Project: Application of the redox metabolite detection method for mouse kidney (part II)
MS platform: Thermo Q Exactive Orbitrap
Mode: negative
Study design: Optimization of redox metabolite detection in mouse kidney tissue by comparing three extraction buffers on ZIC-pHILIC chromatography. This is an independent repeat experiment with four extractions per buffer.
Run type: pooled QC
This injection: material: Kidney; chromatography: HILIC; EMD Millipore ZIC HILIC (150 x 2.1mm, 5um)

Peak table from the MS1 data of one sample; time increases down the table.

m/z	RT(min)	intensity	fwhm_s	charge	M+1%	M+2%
158.119	8.07	1.2e5	15	-	-	-
363.037	8.07	1.2e5	6	-	-	-
636.988	8.07	1.1e5	7	1	36	-
166.023	8.07	1.1e5	145	-	-	-
182.010	8.07	9.9e4	10	-	-	-
99.045	8.07	9.3e4	9	-	-	-
354.947	8.07	9.0e4	18	-	-	-
323.043	8.07	8.7e4	9	-	-	-
198.985	8.07	8.5e4	10	-	-	-
145.123	8.07	8.3e4	15	-	-	-
320.092	8.07	7.4e4	9	-	-	-
222.991	8.07	6.1e4	4	-	-	-
246.057	8.07	5.8e4	4	-	-	-
353.053	8.07	5.3e4	7	-	-	-
232.925	8.07	5.0e4	6	-	-	-
352.069	8.07	5.0e4	10	-	-	-
230.997	8.07	5.0e4	6	-	-	-
244.023	8.07	4.7e4	7	-	-	-
300.039	8.07	4.7e4	4	-	-	-
634.991	8.09	4.2e5	10	-	-	-
282.055	8.09	1.7e5	13	1	31	-
75.009	8.09	4.0e5	27	-	-	-
229.958	8.09	2.7e5	15	-	-	-
678.956	8.09	2.0e5	12	1	28	10
154.963	8.09	1.7e5	16	-	-	-
114.476	8.09	1.4e5	9	-	-	-
308.995	8.09	1.3e5	4	-	-	-
317.006	8.09	1.2e5	10	-	-	-
108.992	8.09	7.7e4	6	-	-	-
214.970	8.09	6.8e4	9	-	-	-
372.949	8.09	6.4e4	18	-	-	-
372.911	8.09	5.2e4	12	-	-	-
234.158	8.09	5.0e4	4	-	-	-
323.060	8.09	4.8e4	9	-	-	-
284.267	8.09	4.8e4	4	-	-	-
332.147	8.09	4.6e4	6	-	-	-
180.991	8.12	4.0e5	18	-	-	-
341.147	8.12	1.8e5	16	-	-	-
182.988	8.12	1.7e5	16	-	-	-
339.976	8.12	1.4e5	13	1	5	-
108.004	8.12	1.4e5	16	-	-	-
145.020	8.12	1.2e5	7	-	-	-
496.992	8.12	1.2e5	12	-	-	-
334.058	8.12	1.1e5	9	-	-	-
311.062	8.12	1.1e5	9	-	-	-
149.097	8.12	1.0e5	45	-	-	-
279.059	8.12	9.2e4	7	-	-	-
220.119	8.12	8.4e4	3	-	-	-
223.028	8.12	7.8e4	9	-	-	-
255.032	8.12	6.9e4	3	-	-	-
507.002	8.12	6.3e4	13	-	-	-
210.931	8.12	6.3e4	13	-	-	-
320.983	8.12	6.0e4	10	-	-	-
75.045	8.12	6.0e4	6	-	-	-
657.975	8.12	6.0e4	13	-	-	-
179.056	8.12	5.2e4	6	-	-	-
530.999	8.12	5.0e4	12	-	-	-
115.004	8.14	4.7e5	16	-	-	-
394.966	8.14	3.6e5	3	1	17	15
123.902	8.14	3.5e5	55	-	-	-
177.092	8.14	3.3e5	200	-	-	-
475.010	8.14	1.5e5	12	-	-	-
546.957	8.14	1.3e5	9	-	-	-
183.103	8.14	1.1e5	7	-	-	-
340.969	8.14	1.1e5	20	-	-	-
315.985	8.14	9.6e4	9	-	-	-
154.087	8.14	8.5e4	21	-	-	-
371.047	8.14	7.3e4	15	-	-	-
116.080	8.14	7.1e4	6	-	-	-
223.134	8.14	7.0e4	4	-	-	-
431.030	8.14	6.8e4	9	-	-	-
125.061	8.14	6.0e4	15	-	-	-
249.171	8.14	5.9e4	10	-	-	-
223.076	8.14	5.7e4	6	-	-	-
317.016	8.14	5.6e4	16	-	-	-
187.061	8.14	5.2e4	12	-	-	-
658.969	8.14	5.2e4	13	-	-	-
225.149	8.14	5.1e4	9	-	-	-
331.029	8.14	4.8e4	7	-	-	-
246.046	8.16	9.8e4	10	-	-	-
324.098	8.17	1.3e5	8	-	-	-
222.991	8.17	7.9e4	5	-	-	-
234.158	8.17	5.3e4	4	-	-	-
245.007	8.17	5.3e4	12	-	-	-
247.994	8.17	5.2e4	9	-	-	-
325.095	8.19	5.4e5	9	1	11	-
144.006	8.19	3.1e5	25	-	-	-
378.966	8.19	1.6e5	8	-	-	-
169.123	8.19	9.2e4	13	-	-	-
119.050	8.19	8.7e4	40	-	-	-
113.061	8.19	8.1e4	36	-	-	-
229.000	8.19	7.5e4	8	-	-	-
198.986	8.19	6.5e4	10	-	-	-
103.040	8.19	6.5e4	31	-	-	-
294.993	8.19	6.3e4	14	-	-	-
277.144	8.19	6.3e4	4	-	-	-
444.937	8.19	5.9e4	8	-	-	-
353.090	8.19	5.6e4	6	-	-	-
518.974	8.19	5.5e4	4	-	-	-
221.182	8.19	5.4e4	9	-	-	-
390.981	8.19	5.1e4	7	-	-	-
346.056	8.19	5.0e4	9	-	-	-
551.997	8.19	4.9e4	10	-	-	-
273.109	8.19	4.8e4	18	-	-	-
157.037	8.22	3.9e5	22	-	-	-
161.009	8.22	3.7e5	49	-	-	-
96.977	8.22	2.4e5	7	-	-	-
133.014	8.22	1.4e5	40	-	-	-
381.085	8.22	8.2e4	20	-	-	-
336.057	8.22	6.5e4	12	-	-	-
437.026	8.22	6.2e4	13	-	-	-
197.004	8.22	5.9e4	12	-	-	-
114.936	8.22	5.7e4	19	-	-	-
179.019	8.22	4.8e4	10	-	-	-
285.536	8.24	3.8e5	12	2	25	-
291.036	8.24	3.4e5	12	1	18	-
219.045	8.24	1.6e5	18	-	-	-
134.047	8.24	8.9e4	12	-	-	-
235.121	8.24	7.7e4	11	-	-	-
208.010	8.24	5.2e4	12	-	-	-
272.944	8.24	4.7e4	6	-	-	-
88.040	8.27	2.2e5	21	-	-	-
182.007	8.27	9.0e4	15	-	-	-
145.021	8.27	8.2e4	6	-	-	-
372.124	8.27	7.3e4	14	-	-	-
234.158	8.27	5.1e4	6	-	-	-
220.936	8.27	5.0e4	4	-	-	-
274.129	8.27	4.8e4	14	-	-	-
403.061	8.27	4.7e4	10	-	-	-
337.041	8.29	5.4e5	20	1	11	-
217.048	8.29	4.6e5	19	-	-	-
381.981	8.29	1.6e5	22	-	-	-
594.062	8.29	1.2e5	10	-	-	-
199.000	8.29	9.6e4	34	-	-	-
226.039	8.29	8.1e4	8	-	-	-
201.113	8.29	6.9e4	12	-	-	-
328.925	8.29	6.5e4	28	-	-	-
186.115	8.29	6.4e4	22	-	-	-
574.086	8.29	6.1e4	10	-	-	-
173.957	8.29	6.0e4	19	-	-	-
99.009	8.32	4.5e5	15	-	-	-
237.029	8.32	6.4e4	5	-	-	-
363.023	8.32	5.9e4	13	-	-	-
299.880	8.32	5.5e4	7	-	-	-
220.147	8.32	5.4e4	27	-	-	-
116.072	8.32	4.8e4	16	-	-	-
319.031	8.34	2.7e5	15	1	12	-
285.045	8.34	2.0e5	13	-	-	-
295.885	8.34	1.9e5	27	-	-	-
297.883	8.34	1.7e5	20	-	-	-
191.039	8.34	1.6e5	16	-	-	-
371.137	8.34	1.5e5	10	1	15	-
156.943	8.34	1.4e5	13	-	-	-
222.915	8.34	8.8e4	24	-	-	-
370.141	8.34	5.3e4	7	-	-	-
243.981	8.34	4.7e4	9	-	-	-
160.025	8.37	1.1e5	18	-	-	-
154.015	8.37	9.0e4	27	-	-	-
258.921	8.37	8.9e4	20	-	-	-
198.954	8.37	8.2e4	31	-	-	-
155.071	8.37	7.1e4	22	-	-	-
203.989	8.37	6.4e4	10	-	-	-
317.109	8.37	6.4e4	15	-	-	-
331.000	8.37	5.9e4	12	-	-	-
297.153	8.37	5.5e4	12	-	-	-
276.931	8.37	5.4e4	12	-	-	-
188.939	8.39	2.5e5	27	-	-	-
382.063	8.39	2.0e5	17	-	-	-
243.046	8.39	1.7e5	16	-	-	-
355.088	8.39	1.6e5	10	1	15	-
140.978	8.39	1.5e5	28	-	-	-
288.120	8.39	1.4e5	13	-	-	-
154.947	8.39	8.4e4	21	-	-	-
194.082	8.39	6.9e4	40	-	-	-
185.118	8.39	6.6e4	30	-	-	-
184.968	8.39	6.0e4	18	-	-	-
298.914	8.39	6.0e4	12	-	-	-
127.040	8.39	5.8e4	30	-	-	-
219.028	8.39	5.6e4	7	-	-	-
250.039	8.39	5.4e4	7	-	-	-
309.018	8.39	5.1e4	12	-	-	-
110.025	8.39	4.9e4	24	-	-	-
315.396	8.39	4.7e4	7	3	38	-
172.958	8.42	5.2e5	30	-	-	-
364.052	8.42	1.4e5	28	-	-	-
305.051	8.42	7.3e4	18	-	-	-
187.061	8.42	7.1e4	12	-	-	-
146.025	8.42	7.0e4	31	-	-	-
166.999	8.42	6.7e4	18	-	-	-
138.941	8.42	6.2e4	25	-	-	-
353.036	8.42	5.0e4	24	-	-	-
284.125	8.44	7.5e4	15	-	-	-
320.092	8.44	6.9e4	10	-	-	-
122.968	8.44	2.7e5	34	-	-	-
96.977	8.44	2.4e5	22	-	-	-
204.913	8.44	8.7e4	22	-	-	-
114.020	8.44	7.9e4	30	-	-	-
348.057	8.44	7.4e4	21	-	-	-
376.137	8.44	7.3e4	11	-	-	-
99.045	8.44	6.7e4	36	-	-	-
162.960	8.44	6.1e4	18	-	-	-
201.052	8.44	5.5e4	15	-	-	-
151.002	8.44	5.1e4	10	-	-	-
141.056	8.44	5.0e4	12	-	-	-
257.981	8.47	1.3e5	4	-	-	-
206.950	8.47	1.0e5	24	-	-	-
232.925	8.47	7.0e4	6	-	-	-
155.994	8.47	6.3e4	10	-	-	-
140.966	8.47	6.1e4	27	-	-	-
294.904	8.47	5.6e4	6	-	-	-
244.906	8.47	5.2e4	23	-	-	-
180.958	8.47	4.9e4	12	-	-	-
212.018	8.47	4.8e4	6	-	-	-
236.005	8.49	2.2e5	28	-	-	-
156.943	8.49	1.9e5	19	-	-	-
141.092	8.49	8.6e4	45	-	-	-
125.900	8.49	7.9e4	7	-	-	-
369.121	8.49	6.7e4	10	-	-	-
127.076	8.49	6.2e4	34	-	-	-
99.009	8.52	5.1e5	6	-	-	-
228.932	8.52	1.9e5	22	-	-	-
371.019	8.52	8.3e4	17	-	-	-
258.944	8.52	6.5e4	10	-	-	-
163.113	8.52	5.1e4	7	-	-	-
72.970	8.52	4.9e4	16	-	-	-
394.965	8.54	4.9e5	3	1	23	10
169.014	8.54	1.8e5	25	-	-	-
348.029	8.54	1.7e5	24	1	27	-
257.982	8.54	1.0e5	4	-	-	-
145.123	8.54	9.3e4	24	-	-	-
157.051	8.54	6.8e4	28	-	-	-
144.030	8.54	5.0e4	18	-	-	-
166.957	8.54	4.9e4	21	-	-	-
332.012	8.57	8.0e4	16	-	-	-
111.045	8.57	7.1e4	36	-	-	-
160.949	8.57	5.8e4	15	-	-	-
211.134	8.57	5.0e4	10	-	-	-
328.964	8.57	4.9e4	16	-	-	-
83.014	8.59	1.9e5	27	-	-	-
152.981	8.59	1.3e5	30	-	-	-
169.087	8.59	9.4e4	30	-	-	-
213.002	8.59	6.8e4	21	-	-	-
150.002	8.59	5.5e4	25	-	-	-
141.980	8.61	3.8e5	21	-	-	-
394.965	8.61	3.1e5	3	-	-	-
387.078	8.61	2.6e5	13	-	-	-
308.099	8.61	2.0e5	13	1	9	-
194.991	8.61	1.4e5	34	-	-	-
146.046	8.61	1.0e5	18	-	-	-
155.108	8.61	8.0e4	40	-	-	-
170.028	8.61	7.3e4	40	-	-	-
200.174	8.61	6.4e4	34	-	-	-
256.991	8.61	6.1e4	9	-	-	-
461.130	8.61	5.3e4	4	-	-	-
193.072	8.61	5.1e4	16	-	-	-
117.056	8.61	5.1e4	27	-	-	-
250.948	8.61	4.7e4	12	-	-	-
189.088	8.64	1.7e5	12	-	-	-
203.104	8.64	1.0e5	16	-	-	-
162.041	8.64	8.5e4	16	-	-	-
205.052	8.64	7.8e4	13	-	-	-
282.033	8.64	7.1e4	16	-	-	-
485.203	8.64	5.4e4	15	-	-	-
199.097	8.64	5.3e4	24	-	-	-
314.001	8.64	5.2e4	15	-	-	-
140.984	8.64	5.2e4	16	-	-	-
358.071	8.64	4.9e4	9	-	-	-
215.033	8.66	5.2e5	18	-	-	-
130.023	8.66	3.3e5	45	-	-	-
141.017	8.66	2.5e5	18	-	-	-
383.986	8.66	2.3e5	15	1	19	11
359.120	8.66	1.8e5	15	1	17	-
125.900	8.66	1.1e5	13	-	-	-
140.988	8.66	9.5e4	16	-	-	-
381.031	8.66	7.5e4	18	-	-	-
213.143	8.66	6.1e4	31	-	-	-
311.081	8.66	5.4e4	12	-	-	-
299.025	8.66	5.0e4	12	-	-	-
299.118	8.66	4.8e4	7	-	-	-
292.067	8.68	2.0e5	15	1	15	-
90.971	8.69	4.1e5	95	-	-	-
219.070	8.69	1.7e5	12	-	-	-
318.131	8.69	1.4e5	7	1	18	-
354.076	8.69	1.1e5	10	-	-	-
293.051	8.69	1.0e5	15	-	-	-
465.028	8.69	9.1e4	12	-	-	-
127.999	8.69	7.6e4	22	-	-	-
159.066	8.69	7.6e4	28	-	-	-
463.093	8.69	7.5e4	13	-	-	-
91.040	8.69	6.6e4	34	-	-	-
173.082	8.69	5.9e4	12	-	-	-
191.067	8.69	5.7e4	9	-	-	-
397.018	8.69	5.4e4	13	-	-	-
156.982	8.69	5.2e4	6	-	-	-
367.105	8.71	5.1e5	12	1	20	2
439.149	8.71	5.1e5	13	1	22	-
310.078	8.71	4.8e5	12	-	-	-
298.114	8.71	4.2e5	12	-	-	-
357.068	8.71	3.1e5	13	-	-	-
283.030	8.71	2.7e5	18	-	-	-
379.069	8.71	2.2e5	12	1	11	-
217.029	8.71	1.7e5	18	-	-	-
242.052	8.71	1.7e5	10	-	-	-
366.109	8.71	1.6e5	10	-	-	-
153.017	8.71	1.4e5	19	-	-	-
346.089	8.71	1.2e5	9	1	21	-
353.090	8.71	8.4e4	10	-	-	-
370.099	8.71	7.7e4	15	-	-	-
333.046	8.71	7.4e4	9	-	-	-
232.925	8.71	7.2e4	4	-	-	-
239.140	8.71	6.3e4	3	-	-	-
176.044	8.74	1.2e5	9	-	-	-
361.007	8.74	1.1e5	15	1	20	-
96.985	8.74	8.4e4	43	-	-	-
216.036	8.74	6.1e4	12	-	-	-
130.999	8.74	5.8e4	21	-	-	-
304.061	8.76	1.7e5	13	-	-	-
148.033	8.76	1.7e5	25	-	-	-
686.103	8.76	1.3e5	10	1	14	-
334.126	8.76	1.2e5	7	-	-	-
218.031	8.76	1.1e5	37	-	-	-
107.934	8.76	7.3e4	28	-	-	-
406.737	8.76	6.1e4	6	-	-	-
150.002	8.76	6.0e4	6	-	-	-
288.120	8.76	5.4e4	10	-	-	-
323.079	8.76	4.7e4	4	-	-	-
458.902	8.78	5.7e4	15	-	-	-
331.555	8.79	3.8e5	12	2	21	-
401.058	8.79	2.1e5	15	-	-	-
328.078	8.79	1.8e5	13	-	-	-
321.046	8.79	1.6e5	10	-	-	-
163.073	8.79	1.4e5	13	-	-	-
163.062	8.79	1.2e5	43	-	-	-
353.993	8.79	8.9e4	7	-	-	-
122.033	8.79	7.9e4	39	-	-	-
486.056	8.79	6.5e4	7	-	-	-
224.065	8.79	5.8e4	4	-	-	-
267.233	8.79	5.7e4	4	-	-	-
460.901	8.79	4.8e4	7	-	-	-
95.980	8.81	3.5e5	16	-	-	-
362.078	8.81	1.8e5	7	-	-	-
105.936	8.81	1.7e5	27	-	-	-
227.992	8.81	1.7e5	7	-	-	-
310.125	8.81	1.5e5	13	1	5	-
395.021	8.81	1.3e5	4	-	-	-
193.024	8.81	1.3e5	19	-	-	-
371.023	8.81	1.0e5	8	-	-	-
229.988	8.81	6.9e4	10	-	-	-
588.175	8.81	4.7e4	19	-	-	-
341.073	8.83	2.4e5	11	-	-	-
263.070	8.83	5.4e4	6	-	-	-
311.062	8.83	5.0e4	6	-	-	-
227.071	8.84	1.3e5	4	-	-	-
245.012	8.84	1.2e5	6	-	-	-
254.698	8.84	1.0e5	4	-	-	-
610.610	8.84	9.4e4	6	-	-	-
276.992	8.84	9.1e4	6	-	-	-
241.144	8.84	8.1e4	11	-	-	-
529.085	8.84	7.5e4	7	-	-	-
357.027	8.84	6.9e4	4	-	-	-
389.034	8.84	6.8e4	6	-	-	-
387.067	8.84	6.3e4	3	-	-	-
304.078	8.84	6.0e4	7	-	-	-
585.179	8.84	6.0e4	4	-	-	-
257.027	8.84	5.3e4	4	-	-	-
390.048	8.84	5.1e4	4	-	-	-
371.083	8.86	4.1e5	10	1	15	-
333.067	8.86	3.3e5	19	-	-	-
166.023	8.86	1.2e5	43	-	-	-
262.153	8.86	1.2e5	16	-	-	-
366.068	8.86	1.2e5	6	-	-	-
571.054	8.86	9.4e4	4	-	-	-
265.020	8.86	9.0e4	4	-	-	-
238.020	8.86	8.2e4	7	-	-	-
360.069	8.86	7.7e4	4	-	-	-
234.992	8.86	7.3e4	4	-	-	-
267.066	8.86	7.1e4	4	-	-	-
340.060	8.86	7.1e4	4	-	-	-
370.061	8.86	7.0e4	4	-	-	-
257.114	8.86	6.7e4	4	-	-	-
129.092	8.89	2.9e5	58	-	-	-
133.087	8.89	1.7e5	12	-	-	-
349.058	8.89	1.2e5	4	-	-	-
372.031	8.89	1.0e5	9	-	-	-
371.066	8.89	8.7e4	4	-	-	-
265.164	8.89	8.7e4	3	-	-	-
297.152	8.89	8.6e4	6	-	-	-
378.073	8.89	7.8e4	16	-	-	-
280.207	8.89	7.5e4	4	-	-	-
448.123	8.91	5.0e4	17	-	-	-
192.023	8.91	5.2e5	34	-	-	-
95.980	8.91	4.2e5	15	-	-	-
192.988	8.91	3.8e5	16	-	-	-
96.977	8.91	2.7e5	12	-	-	-
83.014	8.91	1.9e5	15	-	-	-
630.144	8.91	1.8e5	13	-	-	-
278.002	8.91	1.4e5	4	-	-	-
227.992	8.91	1.2e5	4	-	-	-
221.182	8.91	1.1e5	4	-	-	-
279.233	8.91	1.0e5	6	-	-	-
